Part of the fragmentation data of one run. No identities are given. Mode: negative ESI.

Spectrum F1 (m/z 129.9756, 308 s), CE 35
61.9881 / 999

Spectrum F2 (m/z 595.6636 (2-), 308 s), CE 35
595.6632 / 999
78.9588 / 375
158.9249 / 242
402.9957 / 237
272.9567 / 126
384.9837 / 125
788.3315 / 108
173.5542 / 107
111.0194 / 96
603.2617 / 77
324.0955 / 74
442.1938 / 73
305.0165 / 70
96.9691 / 67
323.0281 / 53
472.2382 / 51
392.0811 / 49
924.0942 / 48
565.0084 / 47
83.1503 / 46
765.2914 / 46
204.4186 / 46

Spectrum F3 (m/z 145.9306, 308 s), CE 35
61.9879 / 999
83.5130 / 314
112.8123 / 261
74.7245 / 260
71.8717 / 259
121.6123 / 245
72.7479 / 243

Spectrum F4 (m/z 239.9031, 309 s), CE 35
155.8911 / 999
163.9475 / 991
196.0843 / 964
176.1184 / 918

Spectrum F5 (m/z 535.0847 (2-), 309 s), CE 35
78.9587 / 999
408.0121 / 314
535.0804 / 232
158.9252 / 172
390.9055 / 171
115.4596 / 169
70.9257 / 161
585.9576 / 161
212.3250 / 159
125.7692 / 156
230.8291 / 156
58.7538 / 153
151.2206 / 151
249.0673 / 151
128.0218 / 150
94.2605 / 149
273.8217 / 149
282.4977 / 145
154.9272 / 143
281.7800 / 139
224.4918 / 138
101.8022 / 133

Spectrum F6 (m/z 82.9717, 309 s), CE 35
54.5701 / 999
62.8507 / 929
55.7997 / 919
78.8657 / 859
51.1566 / 857
57.5198 / 803

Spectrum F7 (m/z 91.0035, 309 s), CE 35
68.4946 / 999
70.7786 / 889
51.6373 / 822

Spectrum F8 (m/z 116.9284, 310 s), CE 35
99.9255 / 999
116.9282 / 786
73.0290 / 106
82.0124 / 48
97.0302 / 44

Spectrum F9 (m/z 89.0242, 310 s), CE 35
89.0241 / 999
75.6349 / 164
53.8187 / 153
67.8332 / 133

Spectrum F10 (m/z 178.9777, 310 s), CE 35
90.9979 / 999
134.9875 / 780
173.5442 / 454
118.2575 / 172
150.9522 / 160
68.8360 / 155
93.3755 / 151
68.6685 / 144
96.2623 / 143
59.1681 / 141
83.6637 / 140
89.2692 / 138
65.1772 / 131
79.6606 / 131
96.4257 / 127
58.3615 / 125
55.5422 / 122

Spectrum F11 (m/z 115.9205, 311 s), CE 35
115.9202 / 999
99.9253 / 931
74.0245 / 543
92.0694 / 487
65.9039 / 450

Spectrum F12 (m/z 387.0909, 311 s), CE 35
61.9880 / 999
149.9841 / 320
150.0069 / 282
150.0136 / 255
300.9389 / 226
149.9988 / 221
60.0865 / 219
256.9188 / 179
239.1188 / 168
83.0116 / 163

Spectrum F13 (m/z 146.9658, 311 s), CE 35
61.9881 / 999

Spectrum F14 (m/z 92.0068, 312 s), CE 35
74.0490 / 999
52.0395 / 973
61.4251 / 933
74.2789 / 922
65.5228 / 915

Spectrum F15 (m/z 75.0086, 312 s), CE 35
75.0084 / 999
62.2474 / 197
55.1994 / 187
50.8086 / 169
61.8209 / 162

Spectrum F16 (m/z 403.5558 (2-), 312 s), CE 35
78.9587 / 999
134.0468 / 490
158.9251 / 145
339.0784 / 93
728.1523 / 84
272.9564 / 80
96.9690 / 75
261.8906 / 67
357.0876 / 62
336.0282 / 59
243.8805 / 56
381.0875 / 53
346.0557 / 51
211.0008 / 50
729.1539 / 49
174.9798 / 41

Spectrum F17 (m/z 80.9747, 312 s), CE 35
65.2413 / 999
73.5423 / 932

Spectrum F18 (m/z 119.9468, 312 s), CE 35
61.9881 / 999
83.1018 / 69
51.9294 / 68
53.0801 / 62

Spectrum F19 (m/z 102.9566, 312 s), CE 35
98.4738 / 999
70.6731 / 977
78.2892 / 949
61.9598 / 941
66.3848 / 854
92.2514 / 846

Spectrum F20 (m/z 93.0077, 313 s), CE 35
69.6504 / 999
60.0520 / 969

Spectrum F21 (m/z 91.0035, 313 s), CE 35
67.5320 / 999
80.2803 / 931
63.8808 / 838
84.2579 / 774
82.1022 / 739

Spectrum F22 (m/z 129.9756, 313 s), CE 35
61.9881 / 999

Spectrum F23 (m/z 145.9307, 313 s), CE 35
61.9879 / 999
62.0762 / 300
129.0594 / 279
93.0313 / 246

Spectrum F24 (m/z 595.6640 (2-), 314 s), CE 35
595.6630 / 999
78.9588 / 442
402.9945 / 321
158.9249 / 225
384.9838 / 180
272.9571 / 161
603.2644 / 119
442.1948 / 115
173.5326 / 112
788.3311 / 105
586.6611 / 94
173.5679 / 89
111.0194 / 87
96.9690 / 81
173.5777 / 76
532.4863 / 71
323.0296 / 69
680.3782 / 64
1038.0867 / 62
529.7720 / 61
305.0150 / 57
296.8325 / 57

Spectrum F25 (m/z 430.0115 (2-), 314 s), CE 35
78.9587 / 999
226.9635 / 91
209.8589 / 81
158.9780 / 78
91.0851 / 78
462.6920 / 77
63.3041 / 77
150.2589 / 72
51.5088 / 67
142.0034 / 67
55.3861 / 66

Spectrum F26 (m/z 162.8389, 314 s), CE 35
61.9880 / 999
162.8386 / 954
135.9352 / 533
103.9763 / 520

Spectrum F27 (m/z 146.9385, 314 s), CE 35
61.9881 / 999

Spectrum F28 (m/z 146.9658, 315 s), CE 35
61.9881 / 999

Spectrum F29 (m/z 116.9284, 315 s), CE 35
99.9254 / 999
116.9282 / 703
73.0293 / 187
71.0498 / 135

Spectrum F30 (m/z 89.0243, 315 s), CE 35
89.0241 / 999
54.6911 / 192
54.6895 / 178
71.7629 / 172
65.6840 / 157
63.9904 / 157

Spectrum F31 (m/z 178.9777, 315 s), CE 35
134.9875 / 999
90.9976 / 831
84.0754 / 193
92.9413 / 169
167.1263 / 166

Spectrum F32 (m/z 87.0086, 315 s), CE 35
60.3863 / 999
75.8361 / 994

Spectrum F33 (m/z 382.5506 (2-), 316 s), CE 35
78.9587 / 999
134.0467 / 484
339.0789 / 167
96.9693 / 165
92.4938 / 147
334.9241 / 146
243.2158 / 146
232.7171 / 143
57.7657 / 140
70.8004 / 140
668.1373 / 137
98.7882 / 134
75.1409 / 133
164.7402 / 133
264.5742 / 132
323.9918 / 130
56.3053 / 130
68.2140 / 126
61.3634 / 125
234.7564 / 121
77.1399 / 117
117.1278 / 116

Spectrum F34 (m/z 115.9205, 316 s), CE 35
99.9253 / 999
115.9203 / 643
68.8909 / 428
59.0135 / 324

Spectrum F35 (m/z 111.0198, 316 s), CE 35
111.0194 / 999
64.5494 / 968
78.5853 / 848
50.5815 / 819
51.5112 / 813
52.0855 / 803

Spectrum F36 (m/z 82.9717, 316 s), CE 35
75.2230 / 999
80.5996 / 853
66.4201 / 809
65.4756 / 800
52.0526 / 786

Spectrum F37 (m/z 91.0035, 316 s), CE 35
56.4434 / 999
79.4052 / 968

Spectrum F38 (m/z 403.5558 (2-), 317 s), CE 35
78.9588 / 999
134.0468 / 397
158.9248 / 144
728.1534 / 112
315.0241 / 83
382.5500 / 77
211.0009 / 77
403.5561 / 62
261.8910 / 61
315.5247 / 59
339.0785 / 56
96.9691 / 53
408.0107 / 52
308.9575 / 47
289.8869 / 45
56.8794 / 42
61.9881 / 42
357.0886 / 42
280.0910 / 42

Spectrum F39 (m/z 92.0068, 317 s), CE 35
79.2796 / 999
76.1554 / 779
64.4930 / 672

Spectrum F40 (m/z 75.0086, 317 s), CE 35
75.0084 / 999
65.7016 / 205
60.9987 / 165
64.0907 / 150

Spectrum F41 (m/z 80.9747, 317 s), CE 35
65.2160 / 999
62.3978 / 920
66.7324 / 916

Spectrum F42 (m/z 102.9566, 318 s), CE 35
54.9113 / 999
75.6090 / 892
97.1057 / 873
90.8067 / 863
87.5329 / 832

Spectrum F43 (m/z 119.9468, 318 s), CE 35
61.9881 / 999
87.9125 / 69
55.9897 / 64
67.4820 / 62
65.2380 / 59

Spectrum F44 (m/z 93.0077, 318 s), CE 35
79.0335 / 999
82.0502 / 995
52.7704 / 952
51.7396 / 930
68.6788 / 890

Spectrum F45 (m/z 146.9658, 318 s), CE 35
61.9881 / 999

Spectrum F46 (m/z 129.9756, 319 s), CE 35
61.9881 / 999

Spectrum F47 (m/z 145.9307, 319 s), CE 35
61.9880 / 999
101.0603 / 321
101.9333 / 256
135.8457 / 225
76.9973 / 209
130.8960 / 187
82.9780 / 175

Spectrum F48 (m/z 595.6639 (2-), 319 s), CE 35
595.6628 / 999
78.9587 / 441
402.9951 / 218
158.9247 / 215
272.9566 / 157
603.2598 / 118
788.3256 / 99
384.9840 / 91
442.1946 / 90
305.0175 / 81
323.0292 / 79
282.0772 / 65
424.7719 / 59
152.2580 / 59
433.1537 / 58
769.3114 / 57
225.4717 / 56
155.6363 / 56
96.9685 / 56
165.3528 / 54
66.5926 / 52
56.1300 / 52

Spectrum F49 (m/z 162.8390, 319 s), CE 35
162.8383 / 999
61.9879 / 875
118.9924 / 650
88.4282 / 553
159.4406 / 550
90.6268 / 534
86.7536 / 529
81.8103 / 500
51.2027 / 497
127.5125 / 492
126.7791 / 489
69.7746 / 475

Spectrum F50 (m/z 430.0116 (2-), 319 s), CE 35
78.9588 / 999
398.6117 / 120
64.7912 / 120
769.7100 / 106
229.6171 / 104
302.4926 / 103
53.6790 / 103
163.2490 / 101
518.9714 / 99
90.1495 / 99
85.9838 / 96
303.1313 / 94
77.3940 / 91
86.4546 / 89

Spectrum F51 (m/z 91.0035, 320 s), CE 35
73.7982 / 999
54.1775 / 963
69.4835 / 857
56.9173 / 819
65.2185 / 811

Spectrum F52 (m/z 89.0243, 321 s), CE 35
89.0241 / 999
58.1895 / 180
86.8972 / 177
60.9515 / 174
52.8812 / 174
55.4791 / 173
50.3808 / 171
82.7775 / 165
84.5591 / 161
61.3278 / 151

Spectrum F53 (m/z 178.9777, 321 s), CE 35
90.9977 / 999
134.9876 / 908
123.8923 / 169
105.0993 / 164
145.0627 / 156
82.0826 / 148

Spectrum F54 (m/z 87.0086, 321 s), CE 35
57.8151 / 999
84.7038 / 978
73.0034 / 935

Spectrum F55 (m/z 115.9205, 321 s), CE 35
99.9253 / 999
115.9204 / 466
51.0339 / 434
98.0241 / 422
72.8971 / 372
110.0011 / 363
103.8979 / 356

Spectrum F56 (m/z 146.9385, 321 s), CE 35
61.9880 / 999

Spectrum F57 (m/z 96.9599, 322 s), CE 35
96.9597 / 999
78.9588 / 957
79.9571 / 555
66.0273 / 83

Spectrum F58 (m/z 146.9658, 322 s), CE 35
61.9881 / 999

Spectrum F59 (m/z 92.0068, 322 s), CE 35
61.9905 / 999
85.2587 / 860
54.1913 / 852
79.5202 / 841
69.2263 / 763
66.5416 / 725
72.2859 / 705

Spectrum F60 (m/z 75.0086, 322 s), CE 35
75.0085 / 999
62.2127 / 229
62.5777 / 198
52.1489 / 193
55.2611 / 187
60.3731 / 185
56.9007 / 179
56.3593 / 170

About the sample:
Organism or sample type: Vibrio cholerae
MS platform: Thermo Fusion Orbitrap
Study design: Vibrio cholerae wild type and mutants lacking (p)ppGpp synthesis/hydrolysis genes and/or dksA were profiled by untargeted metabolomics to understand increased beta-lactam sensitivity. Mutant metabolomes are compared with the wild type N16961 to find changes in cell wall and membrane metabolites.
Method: rp neg
Material: bacterial cells
Strain: N16961 background
This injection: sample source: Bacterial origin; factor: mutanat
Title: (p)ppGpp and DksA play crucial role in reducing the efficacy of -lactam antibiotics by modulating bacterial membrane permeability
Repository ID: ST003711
